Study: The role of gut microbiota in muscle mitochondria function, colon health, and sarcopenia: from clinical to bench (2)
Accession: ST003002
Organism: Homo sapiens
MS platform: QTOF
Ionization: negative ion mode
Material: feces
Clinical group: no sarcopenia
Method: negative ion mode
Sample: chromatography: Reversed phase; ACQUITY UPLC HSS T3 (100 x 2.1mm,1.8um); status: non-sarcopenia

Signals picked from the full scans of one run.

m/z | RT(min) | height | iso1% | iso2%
465.108 | 5.97 | 3.3e2 | - | -
498.110 | 5.97 | 3.3e2 | - | -
463.305 | 5.97 | 2.7e2 | - | -
397.164 | 5.99 | 1.1e3 | - | -
334.166 | 5.99 | 1.1e3 | - | -
483.204 | 5.99 | 1.1e3 | 31 | -
983.989 | 5.99 | 3.7e2 | - | -
198.907 | 5.99 | 2.9e2 | - | -
257.082 | 6.01 | 8.8e2 | - | -
327.217 | 6.01 | 5.0e2 | - | -
110.984 | 6.01 | 3.5e2 | - | -
224.827 | 6.01 | 3.1e2 | - | -
311.998 | 6.01 | 2.8e2 | - | -
385.168 | 6.02 | 6.0e2 | - | -
197.903 | 6.02 | 3.9e2 | - | -
513.252 | 6.02 | 3.6e2 | - | -
158.846 | 6.02 | 3.5e2 | - | -
220.846 | 6.02 | 3.5e2 | - | -
203.832 | 6.02 | 3.4e2 | - | -
393.276 | 6.02 | 2.8e2 | - | -
185.118 | 6.02 | 2.0e3 | - | -
515.267 | 6.02 | 4.8e2 | - | -
246.075 | 6.02 | 3.4e2 | - | -
527.267 | 6.03 | 9.2e2 | 38 | -
419.138 | 6.04 | 8.1e2 | - | -
482.133 | 6.04 | 4.6e2 | - | -
395.243 | 6.04 | 4.3e2 | - | -
573.342 | 6.04 | 2.7e2 | - | -
389.986 | 6.05 | 1.1e3 | - | -
239.088 | 6.05 | 7.9e2 | - | -
213.150 | 6.05 | 3.6e2 | - | -
481.279 | 6.05 | 3.2e2 | - | -
94.981 | 6.05 | 2.7e2 | - | -
251.126 | 6.06 | 1.4e3 | - | -
356.006 | 6.06 | 1.2e3 | - | -
391.982 | 6.06 | 1.1e3 | - | -
167.144 | 6.06 | 8.6e2 | - | -
330.086 | 6.06 | 8.2e2 | - | -
314.114 | 6.06 | 5.3e2 | - | -
467.301 | 6.06 | 3.9e2 | - | -
